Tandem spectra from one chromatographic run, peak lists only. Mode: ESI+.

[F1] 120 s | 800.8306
280.0965 (999), 540.2109 (240), 283.1054 (199), 540.7128 (157), 410.1550 (110), 281.0991 (84), 541.2137 (68), 410.6565 (45), 345.0736 (44), 363.0876 (25)

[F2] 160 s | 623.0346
623.0306 (999), 540.0056 (624), 393.9704 (362), 475.9943 (304), 558.0160 (291), 477.9888 (288), 455.9886 (243), 331.9529 (215), 351.9605 (196), 413.9743 (189)

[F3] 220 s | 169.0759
169.0763 (999), 115.0541 (200)

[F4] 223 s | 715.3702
295.0959 (999), 313.1072 (883), 505.2326 (532), 331.1179 (407), 523.2425 (204), 506.2349 (189), 296.0989 (124), 314.1115 (115), 291.1432 (70), 267.1016 (60)

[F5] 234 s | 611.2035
367.0826 (999), 296.0457 (863), 369.0795 (441), 298.0422 (431), 368.0853 (161), 297.0485 (121), 306.0303 (118), 350.0565 (84), 308.0282 (60), 349.0724 (53)

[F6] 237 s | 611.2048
367.0813 (999), 296.0444 (875), 369.0787 (443), 298.0417 (398), 368.0855 (200), 306.0288 (126), 297.0491 (107), 350.0559 (81), 349.0722 (65), 264.1022 (58)

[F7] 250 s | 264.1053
219.0913 (999), 262.0976 (284), 247.0864 (208), 220.0967 (168)

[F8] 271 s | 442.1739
267.1103 (999), 198.0525 (539), 268.1138 (152), 199.0562 (51), 312.0393 (36), 245.1269 (33)

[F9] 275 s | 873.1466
447.0696 (999), 449.0669 (608), 448.0735 (188), 375.1162 (102), 450.0707 (85), 451.0645 (62), 411.0933 (41), 290.0645 (28)

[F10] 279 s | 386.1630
264.1021 (999), 283.0746 (201), 301.0865 (134), 120.0803 (92), 245.1284 (71), 319.0969 (62), 265.1063 (52), 235.0088 (49), 228.0819 (37), 115.0508 (36)

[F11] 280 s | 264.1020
264.1016 (999), 182.0498 (493), 120.0804 (122), 91.0550 (119), 134.0451 (114), 142.0401 (107), 262.0976 (105), 169.0574 (103), 138.0571 (98), 154.0710 (93)

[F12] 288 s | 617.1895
617.1875 (999), 235.1184 (556), 599.1760 (154), 545.2360 (90), 601.1746 (75), 527.2255 (73), 236.1215 (61), 600.1833 (45), 110.0710 (40), 581.2109 (39)

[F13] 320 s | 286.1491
130.0651 (999), 131.0687 (113)

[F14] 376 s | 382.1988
382.1981 (999)

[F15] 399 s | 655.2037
291.1454 (999), 655.2037 (338), 292.1493 (112), 123.0670 (96)

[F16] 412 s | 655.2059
291.1450 (999), 655.2026 (251), 292.1481 (129), 123.0663 (92), 583.2484 (27), 233.0140 (22)

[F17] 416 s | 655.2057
291.1450 (999), 655.2032 (381), 292.1477 (139), 123.0662 (95), 583.2499 (35), 233.0132 (31), 186.0556 (21)

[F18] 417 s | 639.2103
291.1447 (999), 639.2072 (234), 292.1480 (123), 123.0663 (39)

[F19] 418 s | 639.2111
291.1450 (999), 639.2090 (290), 292.1488 (118), 123.0668 (34)

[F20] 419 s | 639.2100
291.1450 (999), 639.2078 (272), 292.1484 (121), 123.0670 (49)

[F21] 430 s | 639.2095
291.1451 (999), 639.2094 (302), 292.1489 (136), 123.0659 (26), 145.0641 (21)

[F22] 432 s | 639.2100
291.1451 (999), 639.2072 (318), 292.1462 (137), 123.0662 (44)

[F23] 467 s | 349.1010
349.0997 (999), 333.0687 (739), 334.0741 (298), 318.0588 (154), 335.0786 (76), 317.0517 (65), 315.0587 (58), 287.0618 (58)

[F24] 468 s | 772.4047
772.4015 (999), 696.3843 (79), 728.4073 (58), 206.1151 (52)

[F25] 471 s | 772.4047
772.4020 (999), 696.3826 (97), 697.3870 (60), 123.0644 (45)

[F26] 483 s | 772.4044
772.4008 (999), 696.3836 (116), 728.4120 (57), 408.2173 (51), 313.1657 (46), 697.3901 (42), 206.1142 (37), 176.1042 (36), 241.1206 (24)

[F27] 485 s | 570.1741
570.1714 (999), 303.1148 (48)

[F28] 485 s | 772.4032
772.4020 (999), 696.3857 (98), 697.3880 (63), 408.2153 (48), 728.4089 (46), 313.1644 (38), 206.1136 (35), 241.1205 (31), 123.0651 (30)

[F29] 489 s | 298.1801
298.1795 (999), 210.0903 (253), 198.0914 (177), 184.0741 (132), 202.0858 (126), 224.1062 (125), 173.0831 (111), 212.1053 (79), 183.0677 (68), 238.1228 (64)

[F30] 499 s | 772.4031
772.4005 (999), 696.3856 (119), 313.1633 (72), 123.0654 (58), 697.3928 (53), 728.4091 (51), 206.1161 (50), 408.2179 (42), 345.1535 (39), 176.1055 (36)

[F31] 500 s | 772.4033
772.4022 (999), 696.3875 (155), 697.3915 (70), 728.4109 (67), 313.1643 (43), 408.2142 (35), 206.1146 (29), 123.0656 (26), 729.4116 (26), 176.1030 (16)

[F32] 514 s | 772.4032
772.4012 (999), 382.1989 (168), 286.1412 (127), 728.4113 (105), 696.3862 (95), 408.2149 (59), 729.4116 (57), 697.3888 (45), 383.2047 (43), 313.1630 (29)

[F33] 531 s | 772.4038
772.4021 (999), 728.4128 (178), 696.3864 (101), 729.4131 (69), 408.2139 (58), 697.3913 (37), 286.1416 (35), 382.1998 (27)

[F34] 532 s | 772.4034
772.4012 (999), 728.4102 (171), 729.4133 (90), 696.3864 (77), 382.1982 (67), 408.2137 (60), 366.2047 (51), 697.3862 (38), 286.1405 (37), 698.4020 (36)

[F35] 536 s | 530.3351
195.1127 (999), 530.3333 (832), 167.1174 (136), 196.1147 (92), 167.1421 (82), 320.1704 (75), 280.1402 (48), 125.0705 (47)

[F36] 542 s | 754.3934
754.3927 (999), 678.3784 (132), 680.3909 (101), 408.2144 (92), 679.3778 (61), 710.4023 (59), 448.2457 (54)

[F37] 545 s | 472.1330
472.1321 (999), 439.0981 (219), 454.1205 (195), 411.1036 (172), 438.0920 (168), 362.0603 (110), 364.1069 (107), 410.0964 (100), 422.0972 (84), 440.0995 (82)

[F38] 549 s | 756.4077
680.3914 (999), 756.4058 (831), 754.3916 (529), 681.3937 (495), 409.1625 (218), 682.3998 (126), 370.2040 (68), 176.1033 (52)

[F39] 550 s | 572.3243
291.1452 (999), 282.1850 (376), 292.1485 (158), 572.3220 (86), 283.1887 (74), 184.0765 (51)

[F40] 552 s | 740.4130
740.4116 (999), 664.3969 (851), 665.4008 (407), 448.2460 (146), 666.4043 (82), 528.3452 (49), 449.2509 (41), 661.8884 (28), 409.1635 (19), 662.3921 (18)

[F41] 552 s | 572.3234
291.1448 (999), 282.1849 (360), 292.1479 (158), 572.3218 (78), 283.1898 (67), 184.0754 (40), 123.0655 (22)

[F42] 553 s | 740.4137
740.4117 (999), 664.3970 (899), 665.4003 (404), 448.2455 (168), 666.4031 (78), 528.3458 (47), 449.2499 (42), 661.8892 (22)

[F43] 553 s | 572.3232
291.1450 (999), 282.1854 (385), 292.1476 (168), 572.3220 (68), 283.1878 (63), 184.0759 (46), 123.0665 (20)

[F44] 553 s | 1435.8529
718.4309 (999), 423.2533 (545), 719.4341 (428), 686.4054 (292), 405.2423 (260), 1435.8517 (253), 642.4160 (207), 424.2564 (152), 379.2630 (142), 687.4085 (122)

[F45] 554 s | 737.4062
664.3967 (999), 665.4016 (251), 661.3881 (122), 661.8867 (119), 699.3950 (108), 699.8967 (105), 662.3528 (102), 340.6852 (84), 700.3998 (77), 737.4012 (71)

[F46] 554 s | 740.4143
740.4122 (999), 664.3973 (823), 665.4004 (416), 448.2456 (140), 666.4037 (81), 528.3449 (43), 449.2498 (40), 661.8888 (27), 206.1149 (18)

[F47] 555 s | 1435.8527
718.4309 (999), 423.2528 (560), 719.4349 (442), 686.4055 (300), 405.2421 (266), 1435.8518 (254), 642.4152 (215), 424.2564 (150), 379.2629 (138), 687.4075 (125)

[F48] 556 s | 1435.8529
718.4307 (999), 423.2525 (526), 719.4340 (447), 686.4045 (298), 405.2414 (246), 1435.8510 (213), 642.4146 (211), 424.2557 (144), 379.2627 (135), 687.4077 (128)

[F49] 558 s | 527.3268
256.1689 (999), 272.1642 (585), 257.1723 (169), 273.1675 (98)

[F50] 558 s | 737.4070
664.3954 (999), 665.4006 (297), 699.8988 (211), 661.8878 (192), 661.3884 (154), 699.3947 (150), 662.3856 (144), 737.4030 (140), 662.3525 (118), 340.6853 (101)

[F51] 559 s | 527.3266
256.1689 (999), 272.1641 (577), 257.1721 (169), 273.1672 (91)

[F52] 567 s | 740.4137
740.4111 (999), 664.3969 (968), 665.4011 (465), 448.2461 (389), 449.2495 (97), 666.4034 (92), 528.3458 (44)

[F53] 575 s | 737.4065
364.1002 (999), 664.3961 (237), 365.1047 (94), 665.4008 (65), 661.3893 (49), 398.2412 (49), 661.8885 (40), 699.3966 (38), 346.0896 (30), 699.8947 (26)

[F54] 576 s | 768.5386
398.2406 (999), 376.2589 (434), 393.2857 (151), 377.2622 (93), 394.2864 (42)

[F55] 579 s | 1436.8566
718.4309 (999), 719.4340 (459), 423.2531 (375), 1436.8563 (294), 272.1644 (226), 405.2427 (216), 290.1752 (192), 356.2221 (152), 95.0854 (139), 379.2633 (125)

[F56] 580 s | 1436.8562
718.4307 (999), 719.4343 (481), 423.2532 (386), 1436.8567 (298), 272.1646 (244), 290.1752 (223), 405.2429 (214), 356.2223 (175), 95.0856 (127), 720.4379 (117)

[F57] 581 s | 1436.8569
718.4313 (999), 719.4352 (462), 423.2534 (410), 1436.8584 (262), 405.2424 (215), 272.1645 (205), 356.2224 (183), 290.1753 (177), 95.0856 (130), 686.4058 (130)

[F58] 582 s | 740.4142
740.4124 (999), 664.3969 (682), 665.4001 (336), 448.2454 (200), 666.4037 (66), 449.2483 (53), 528.3448 (39)

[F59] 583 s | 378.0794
272.0526 (999), 378.0790 (937), 317.0506 (359), 360.0684 (303), 300.0479 (273), 273.0558 (186), 376.2591 (139), 261.0608 (110), 318.0535 (76), 166.0532 (67)

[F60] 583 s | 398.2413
398.2415 (999), 356.0705 (131)

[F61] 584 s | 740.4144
740.4107 (999), 664.3959 (689), 665.3995 (317), 448.2450 (184), 666.4032 (67), 449.2486 (46), 528.3436 (37), 206.1152 (17), 286.1414 (15), 406.2343 (15)

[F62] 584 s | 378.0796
272.0526 (999), 378.0789 (948), 317.0500 (317), 360.0681 (279), 300.0473 (216), 273.0554 (184), 376.2585 (104), 261.0606 (102), 318.0540 (65), 361.0712 (63)

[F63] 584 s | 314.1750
314.1737 (999), 214.0860 (845), 202.0858 (388), 184.0748 (267), 186.0905 (222), 212.0701 (205), 120.0441 (101), 173.0838 (100), 215.0891 (53), 203.0866 (50)

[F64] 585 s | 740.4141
740.4122 (999), 664.3973 (746), 665.3999 (362), 448.2460 (166), 666.4039 (69), 449.2502 (41), 528.3460 (39), 206.1166 (19), 286.1402 (15)

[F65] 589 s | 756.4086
756.4052 (999), 448.2445 (450), 680.3907 (270), 476.2394 (174), 449.2473 (134), 754.3925 (133), 681.3917 (102), 408.2133 (68), 331.1515 (54), 477.2460 (51)

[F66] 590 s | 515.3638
258.1850 (999), 150.0907 (241), 259.1886 (164), 132.0801 (134), 115.0500 (42), 151.0738 (27), 117.0579 (26), 235.0101 (23)

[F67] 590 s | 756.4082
756.4037 (999), 448.2463 (392), 680.3912 (278), 476.2399 (176), 681.3928 (119), 449.2474 (116), 754.3885 (113), 331.1539 (63), 678.3762 (55), 408.2167 (52)

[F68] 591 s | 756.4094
756.4073 (999), 448.2456 (442), 476.2424 (183), 680.3914 (168), 449.2490 (158), 681.3994 (93), 754.3902 (85), 331.1493 (62), 477.2433 (52), 408.2159 (49)

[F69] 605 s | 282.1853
282.1856 (999), 198.0906 (391), 173.0835 (384), 184.0758 (254), 212.1070 (133), 185.0808 (78), 144.0809 (69), 197.0838 (59), 199.0954 (56), 186.0916 (50)

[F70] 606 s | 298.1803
298.1794 (999), 186.0907 (220), 173.0834 (119), 296.2209 (113), 184.0752 (110), 198.0910 (66), 213.0786 (53), 228.1009 (44), 210.1839 (42), 212.0721 (41)

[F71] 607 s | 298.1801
298.1795 (999), 186.0907 (235), 184.0752 (144), 213.0785 (117), 296.2239 (114), 173.0836 (109), 167.1440 (67), 228.1013 (65), 198.0903 (59), 212.0701 (58)

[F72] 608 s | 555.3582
270.1850 (999), 286.1798 (901), 271.1887 (174), 287.1832 (163)

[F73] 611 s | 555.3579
270.1848 (999), 286.1795 (459), 271.1883 (171), 287.1829 (79)

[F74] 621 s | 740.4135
448.2463 (999), 740.4128 (887), 664.3973 (748), 665.3997 (351), 449.2496 (278), 437.1942 (90), 406.2367 (89), 666.4019 (81), 738.3973 (74), 312.1931 (67)

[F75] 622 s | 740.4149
448.2458 (999), 740.4111 (958), 664.3971 (586), 449.2492 (280), 665.3987 (235), 406.2377 (106), 312.1916 (76), 738.3964 (76), 437.1911 (68), 666.4052 (67)

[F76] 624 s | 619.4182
321.2031 (999), 322.2065 (165), 323.2101 (20)

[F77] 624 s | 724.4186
724.4165 (999), 648.4008 (899), 649.4044 (418), 432.2501 (189), 650.4080 (80), 433.2538 (51), 528.3447 (46)

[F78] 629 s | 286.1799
286.1802 (999), 238.2534 (152), 159.0685 (140), 158.0596 (104), 284.2567 (98), 284.2002 (98), 198.0913 (87), 184.0763 (87), 172.0749 (65), 175.0632 (60)

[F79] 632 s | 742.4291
742.4256 (999), 450.2608 (793), 666.4119 (586), 740.4111 (491), 448.2461 (346), 667.4159 (292), 664.3961 (200), 451.2654 (185), 449.2496 (147), 665.3986 (119)

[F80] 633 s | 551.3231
551.3229 (999), 385.1866 (228), 384.1797 (215), 167.1435 (101), 369.1554 (92), 370.1626 (88), 523.3267 (70), 83.0856 (60), 383.1723 (57), 386.1909 (40)

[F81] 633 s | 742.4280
742.4263 (999), 450.2611 (762), 666.4119 (612), 740.4112 (551), 448.2473 (542), 664.3969 (288), 667.4160 (260), 449.2498 (216), 451.2663 (209), 665.4017 (167)

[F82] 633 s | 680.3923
680.3915 (999), 448.2468 (214), 449.2507 (51), 544.3469 (18), 255.1374 (18)

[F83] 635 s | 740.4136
740.4120 (999), 448.2463 (841), 666.4133 (467), 664.3981 (460), 450.2619 (436), 449.2497 (235), 665.4003 (184), 738.3982 (61), 314.1748 (61), 123.0658 (58)

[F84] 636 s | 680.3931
680.3903 (999), 448.2455 (199), 449.2471 (50), 544.3411 (26)

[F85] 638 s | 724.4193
724.4170 (999), 648.4020 (869), 649.4052 (382), 432.2509 (150), 650.4094 (87), 528.3465 (41), 433.2566 (38), 206.1140 (19)

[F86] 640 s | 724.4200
724.4169 (999), 648.4020 (836), 649.4054 (410), 432.2506 (172), 650.4092 (78), 722.4033 (54), 646.3857 (50), 433.2538 (36), 647.3923 (33), 528.3455 (29)

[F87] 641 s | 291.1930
291.1932 (999), 289.1987 (191), 159.0690 (41), 160.0714 (34)

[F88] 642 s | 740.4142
448.2455 (999), 664.3963 (946), 665.3993 (464), 740.4117 (421), 449.2492 (284), 666.4047 (103), 406.2349 (75), 312.1934 (65), 450.2546 (55), 206.1144 (31)

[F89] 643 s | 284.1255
284.1255 (999), 282.1849 (179), 184.0752 (92), 173.0835 (74), 198.0919 (38), 160.0371 (37), 159.0675 (28), 197.0822 (26), 186.0910 (23), 185.0809 (18)

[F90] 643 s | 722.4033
722.4006 (999), 646.3860 (823), 647.3896 (384), 648.3983 (185), 510.3344 (57), 432.2509 (27), 176.1049 (24), 206.1155 (24), 511.3386 (23), 649.4033 (21)

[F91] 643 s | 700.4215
405.2419 (999), 437.1935 (719), 700.4191 (618), 624.4051 (519), 668.3943 (508), 95.0852 (447), 265.1589 (433), 107.0489 (384), 361.2524 (324), 387.2321 (302)

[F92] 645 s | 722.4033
722.4001 (999), 648.4013 (906), 646.3862 (854), 647.3893 (380), 432.2501 (293), 649.4047 (130), 510.3339 (48), 206.1142 (36), 123.0658 (35), 433.2538 (34)

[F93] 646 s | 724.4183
724.4166 (999), 722.4021 (613), 648.4019 (611), 646.3869 (527), 647.3906 (348), 649.4059 (272), 432.2507 (240), 433.2541 (58), 650.4102 (45), 510.3343 (36)

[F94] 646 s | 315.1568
315.1566 (999), 282.1863 (190), 184.0750 (79), 176.0712 (48), 198.0903 (36), 283.1891 (27), 196.0750 (24)

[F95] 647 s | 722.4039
722.4019 (999), 646.3865 (853), 647.3898 (373), 648.4006 (367), 432.2513 (95), 510.3348 (45), 649.4055 (42), 206.1144 (30), 123.0658 (22), 176.1043 (21)

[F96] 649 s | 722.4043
722.4012 (999), 646.3868 (737), 648.4007 (585), 647.3895 (323), 432.2514 (161), 649.4039 (91), 123.0643 (38), 206.1157 (35), 528.3428 (31), 176.1051 (25)

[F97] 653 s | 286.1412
284.2005 (999), 286.1413 (771), 184.0749 (313), 173.0827 (285), 198.0909 (107), 199.0979 (85), 284.1258 (73), 186.0912 (69), 160.0365 (58), 86.0961 (48)

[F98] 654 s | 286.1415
286.1410 (999), 284.2005 (995), 184.0757 (363), 173.0834 (244), 198.0910 (123), 199.0973 (76), 185.0794 (69), 186.0909 (66), 160.0374 (58), 174.0876 (53)

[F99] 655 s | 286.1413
286.1412 (999), 284.2006 (973), 184.0755 (321), 173.0836 (187), 198.0911 (95), 199.0981 (78), 185.0795 (67), 186.0901 (60), 160.0366 (59), 159.0679 (48)

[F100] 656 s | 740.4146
448.2458 (999), 740.4113 (823), 664.3969 (694), 666.4095 (329), 665.4002 (320), 449.2501 (288), 450.2627 (196), 432.2499 (99), 312.1931 (80), 123.0654 (66)

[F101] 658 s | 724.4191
724.4175 (999), 648.4011 (827), 649.4043 (408), 432.2519 (128), 722.4034 (92), 650.4088 (72), 206.1144 (39)

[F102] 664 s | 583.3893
284.2010 (999), 300.1958 (558), 285.2043 (195), 301.1994 (114)

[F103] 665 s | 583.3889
284.2012 (999), 300.1960 (620), 285.2042 (213), 301.1991 (123)

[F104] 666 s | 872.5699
306.1833 (999), 589.3774 (181), 307.1868 (177), 590.3790 (65), 324.1941 (44)

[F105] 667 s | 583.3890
284.2014 (999), 300.1960 (717), 285.2043 (276), 301.1991 (167), 286.2071 (22)

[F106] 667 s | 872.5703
306.1830 (999), 589.3765 (187), 307.1864 (187), 590.3813 (69), 324.1934 (54)

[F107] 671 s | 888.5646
306.1828 (999), 322.1778 (296), 307.1857 (181), 605.3702 (137), 589.3757 (130), 606.3735 (60), 324.1931 (49), 323.1825 (47), 590.3809 (37)

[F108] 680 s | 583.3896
284.2007 (999), 300.1956 (533), 285.2042 (182), 301.1992 (116)

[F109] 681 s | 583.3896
284.2007 (999), 300.1958 (570), 285.2046 (202), 301.1994 (126), 342.2031 (43)

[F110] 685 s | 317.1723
317.1718 (999), 120.0809 (366), 166.0857 (256), 315.1541 (69)

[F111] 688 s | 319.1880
319.1876 (999), 120.0804 (128), 166.0859 (74), 317.1722 (27)

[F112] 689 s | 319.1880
319.1880 (999), 120.0801 (111), 166.0860 (102), 317.1736 (54)

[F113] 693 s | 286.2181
286.2188 (999), 173.0837 (331), 186.0910 (129), 174.0876 (78), 284.2003 (49), 144.0806 (48), 187.0974 (45), 200.1066 (22), 145.0871 (14), 130.0650 (12)

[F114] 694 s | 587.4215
286.2163 (999), 302.2110 (604), 287.2205 (238), 303.2148 (110), 300.1958 (61), 284.2021 (41)

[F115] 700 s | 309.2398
309.2396 (999), 260.0819 (280), 231.0798 (165), 259.0750 (157), 292.1079 (147), 275.1059 (140), 293.1129 (98), 276.1081 (76), 261.0851 (70)

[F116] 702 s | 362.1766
362.1754 (999), 305.1750 (163), 165.0173 (41)

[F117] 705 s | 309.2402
309.2391 (999), 173.0834 (279), 186.0912 (52), 198.0927 (44), 184.0750 (42), 174.0869 (33), 144.0808 (30)

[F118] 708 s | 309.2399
309.2397 (999), 173.0837 (107), 266.2841 (53)

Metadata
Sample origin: Burkholderia
Mass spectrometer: impact
This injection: medium: LB; time: 48 h; strain: Burkholderia multivorans CF-1; extract: ethyl acetate
Project: Burkholderia trimethoprim LB
